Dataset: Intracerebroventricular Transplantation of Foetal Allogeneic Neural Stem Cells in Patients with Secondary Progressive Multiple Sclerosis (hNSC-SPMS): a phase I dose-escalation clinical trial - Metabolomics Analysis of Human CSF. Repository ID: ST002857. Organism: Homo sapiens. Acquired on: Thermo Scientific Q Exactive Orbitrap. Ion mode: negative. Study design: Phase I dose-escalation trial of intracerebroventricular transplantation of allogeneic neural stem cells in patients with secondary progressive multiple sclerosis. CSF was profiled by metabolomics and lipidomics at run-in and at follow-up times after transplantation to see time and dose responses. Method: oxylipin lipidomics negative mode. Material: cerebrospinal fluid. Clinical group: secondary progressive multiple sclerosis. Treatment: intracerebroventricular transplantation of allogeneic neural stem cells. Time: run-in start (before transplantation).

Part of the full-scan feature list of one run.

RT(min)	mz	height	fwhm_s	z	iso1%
4.18	495.0489	8.5e4	2	1	35
4.18	557.0855	7.8e4	2	1	34
4.18	627.0366	7.0e4	2	1	58
4.18	512.9783	6.7e4	2	1	28
4.18	350.9697	5.7e4	2	-	-
4.18	347.0112	5.5e4	2	-	-
4.18	305.9636	4.2e4	2	-	-
4.18	507.0280	4.1e4	2	-	-
4.18	434.9624	3.9e4	2	-	-
4.18	274.9719	3.9e4	2	-	-
4.18	249.9781	3.4e4	17	-	-
4.18	306.9609	3.4e4	2	-	-
4.18	284.9742	3.3e4	2	-	-
4.18	380.9965	2.7e4	2	-	-
4.18	489.0175	2.6e4	2	-	-
4.18	466.9731	2.5e4	2	-	-
4.18	581.0474	2.4e4	2	-	-
4.18	436.9591	2.2e4	2	-	-
4.18	517.0307	2.5e4	2	-	-
4.18	313.1814	2.4e4	2	-	-
4.19	272.2311	2.3e4	9	-	-
4.19	385.3074	2.2e4	2	-	-
4.20	307.1586	1.2e5	3	1	17
4.20	795.3753	2.8e4	3	1	52
4.21	271.2279	1.3e5	9	-	-
4.21	507.2234	5.1e4	2	-	-
4.22	425.0533	2.0e5	3	1	30
4.22	292.9951	3.2e4	2	-	-
4.22	301.0231	3.1e5	3	-	-
4.22	435.0819	8.2e4	4	-	-
4.22	479.1080	3.8e4	3	-	-
4.22	367.0137	3.5e4	3	-	-
4.23	291.0159	9.5e4	2	-	-
4.23	283.0859	8.5e4	4	-	-
4.23	240.0634	8.0e4	3	-	-
4.23	226.9865	7.4e4	2	-	-
4.23	233.0279	5.6e4	3	-	-
4.23	439.0534	2.9e4	2	-	-
4.23	269.0340	2.7e4	2	-	-
4.23	381.0535	2.7e4	2	-	-
4.23	222.6787	9.8e4	3	-	-
4.23	349.0552	8.0e4	3	1	27
4.23	503.0670	2.3e4	6	-	-
4.24	303.9886	3.8e4	20	-	-
4.24	451.2291	2.9e4	2	-	-
4.24	204.9398	2.7e4	20	-	-
4.24	319.1224	2.7e4	7	-	-
4.24	351.2307	2.4e4	2	-	-
4.24	325.1037	2.3e4	2	-	-
4.24	377.1617	2.1e4	3	-	-
4.25	333.1363	2.3e5	4	1	17
4.25	383.2415	1.7e5	2	1	24
4.25	284.9742	6.3e4	5	1	24
4.25	323.1064	5.8e4	2	-	-
4.25	373.2127	3.5e4	2	-	-
4.25	158.8921	3.1e4	20	-	-
4.25	309.1534	2.7e4	14	-	-
4.25	575.0700	2.4e4	1	-	-
4.25	223.3755	1.2e5	4	-	-
4.25	559.3850	7.0e4	4	1	29
4.25	243.1964	4.3e4	3	-	-
4.25	265.5984	2.4e4	2	-	-
4.25	517.0305	2.2e4	3	-	-
4.26	365.1404	8.0e4	7	-	-
4.26	355.1115	2.2e4	6	-	-
4.27	313.2384	6.7e4	3	1	21
4.27	239.4458	3.2e4	3	-	-
4.27	445.0847	3.0e5	4	1	37
4.27	499.0720	2.0e5	5	1	38
4.27	463.0954	1.5e5	2	1	33
4.27	509.1003	1.3e5	2	1	42
4.27	553.1271	4.1e4	2	-	-
4.28	375.0246	1.2e5	5	1	27
4.28	393.1047	2.7e4	6	-	-
4.29	409.0219	6.9e4	3	1	31
4.29	377.0382	4.2e4	2	-	-
4.29	441.0331	3.0e4	3	-	-
4.29	365.2309	2.1e4	3	-	-
4.29	297.2435	2.6e5	3	1	19
4.29	527.0205	2.6e5	2	1	45
4.29	357.0138	1.4e5	5	1	28
4.29	311.2229	1.3e5	2	1	22
4.29	436.9703	8.5e4	2	1	35
4.29	573.0261	6.7e4	2	1	36
4.29	562.9972	4.0e4	2	1	43
4.29	595.0083	3.4e4	2	-	-
4.29	509.0095	2.3e4	3	-	-
4.29	171.1381	2.3e4	2	-	-
4.30	167.0192	2.4e5	4	-	-
4.30	299.2230	5.0e4	2	-	-
4.30	195.0143	3.5e4	2	-	-
4.30	333.2046	3.0e4	2	-	-
4.30	168.0187	2.6e4	5	-	-
4.30	499.0201	2.0e4	3	-	-
4.30	307.0470	4.6e4	2	-	-
4.30	485.0199	4.4e4	3	1	39
4.31	282.9948	9.9e4	4	-	-
4.31	365.0345	4.2e4	2	-	-
4.31	479.0172	3.5e4	2	-	-
4.32	472.3393	3.2e4	2	-	-
4.32	133.0395	2.5e4	20	-	-
4.33	300.0255	2.8e5	6	-	-
4.33	415.3179	1.0e5	2	1	24
4.33	312.4976	8.5e4	1	-	-
4.33	425.0535	7.0e4	4	1	32
4.33	525.0410	4.8e4	2	1	36
4.33	433.0122	3.5e4	6	1	36
4.33	292.9950	3.0e4	4	-	-
4.34	317.0714	2.3e5	2	-	-
4.34	301.0232	2.0e5	7	-	-
4.34	627.1644	1.3e5	1	-	-
4.34	269.0339	1.0e5	3	-	-
4.34	628.1653	9.4e4	1	1	52
4.34	381.0535	6.8e4	3	1	34
4.34	277.1841	6.6e4	5	-	-
4.34	242.0376	6.4e4	3	-	-
4.34	403.1103	5.7e4	3	-	-
4.34	243.0354	5.4e4	3	-	-
4.34	519.1027	3.7e4	2	-	-
4.34	291.1605	3.5e4	4	-	-
4.34	558.0171	3.4e4	3	1	28
4.34	416.0018	3.4e4	2	-	-
4.34	363.0770	3.3e4	3	-	-
4.34	353.0488	3.3e4	2	-	-
4.34	415.0034	3.2e4	2	-	-
4.34	413.0026	2.7e4	1	-	-
4.34	527.0747	2.4e4	3	-	-
4.34	417.1256	2.4e4	2	-	-
4.34	381.0655	2.1e4	1	-	-
4.34	463.0591	1.5e5	3	1	31
4.34	313.6576	1.2e5	2	1	29
4.34	517.0459	6.8e4	2	1	36
4.34	312.5062	5.5e4	3	-	-
4.35	459.0069	5.8e4	3	-	-
4.35	318.9803	3.9e4	2	-	-
4.35	437.0244	3.8e4	3	-	-
4.35	509.0642	2.4e4	2	-	-
4.35	409.2726	8.4e4	3	1	22
4.36	521.0826	2.7e5	2	1	42
4.36	585.0988	1.2e5	2	1	45
4.36	575.0700	8.5e4	2	1	41
4.36	629.1255	2.2e4	2	-	-
4.37	449.0611	4.6e4	3	-	-
4.37	367.0138	2.9e4	2	-	-
4.37	130.9824	2.2e4	20	-	-
4.37	407.2571	8.7e4	2	-	-
4.38	448.0643	7.4e4	3	-	-
4.39	168.0187	2.1e5	3	-	-
4.39	632.0360	1.5e5	4	1	45
4.39	240.0636	1.0e5	11	-	-
4.39	315.0577	5.7e4	2	-	-
4.39	119.9606	5.2e4	2	-	-
4.39	358.9931	1.9e5	4	-	-
4.39	152.9670	1.5e5	3	-	-
4.39	360.9727	1.1e5	4	-	-
4.39	165.4922	9.8e4	2	-	-
4.39	165.8192	9.7e4	3	-	-
4.39	151.9872	9.4e4	3	-	-
4.39	154.0862	7.0e4	3	-	-
4.39	178.0976	6.3e4	5	-	-
4.39	112.9979	4.0e4	1	-	-
4.40	153.0019	2.8e5	3	-	-
4.40	137.0262	2.7e5	2	-	-
4.40	377.2728	2.4e5	29	-	-
4.40	179.0190	1.4e5	3	-	-
4.40	136.9719	1.4e5	3	-	-
4.40	409.0216	1.1e5	3	-	-
4.40	195.0144	8.1e4	4	-	-
4.40	213.0423	7.6e4	2	-	-
4.40	165.5564	7.0e4	3	-	-
4.41	427.0675	1.7e5	4	-	-
4.41	193.0351	1.6e5	3	-	-
4.41	165.8162	1.4e5	3	-	-
4.41	477.1287	1.0e5	4	-	-
4.41	136.0467	8.5e4	3	-	-
4.41	166.7746	8.0e4	4	-	-
4.41	212.0451	7.7e4	3	-	-
4.41	594.1236	7.4e4	3	-	-
4.41	279.1634	7.0e4	3	-	-
4.41	224.0313	2.2e5	9	-	-
4.41	233.0279	1.2e5	3	-	-
4.41	166.8112	9.3e4	3	-	-
4.41	731.1761	5.6e4	3	-	-
4.42	657.1578	8.3e4	25	-	-
4.42	455.0720	7.1e4	3	-	-
4.42	132.9752	6.4e4	3	-	-
4.42	532.0195	5.6e4	4	-	-
4.42	241.1805	4.5e4	7	-	-
4.42	487.0212	6.4e4	4	-	-
4.42	446.0854	5.9e4	3	-	-
4.42	203.0593	5.2e4	6	-	-
4.42	271.2277	4.7e4	5	-	-
4.43	327.2539	3.0e5	2	1	23
4.43	250.1446	1.2e5	2	-	-
4.43	151.0501	4.8e4	14	-	-
4.43	237.0437	3.1e4	2	-	-
4.43	121.0282	5.4e4	5	-	-
4.43	451.0222	4.8e4	2	-	-
4.43	499.0720	4.7e4	2	-	-
4.43	311.2591	3.0e4	2	-	-
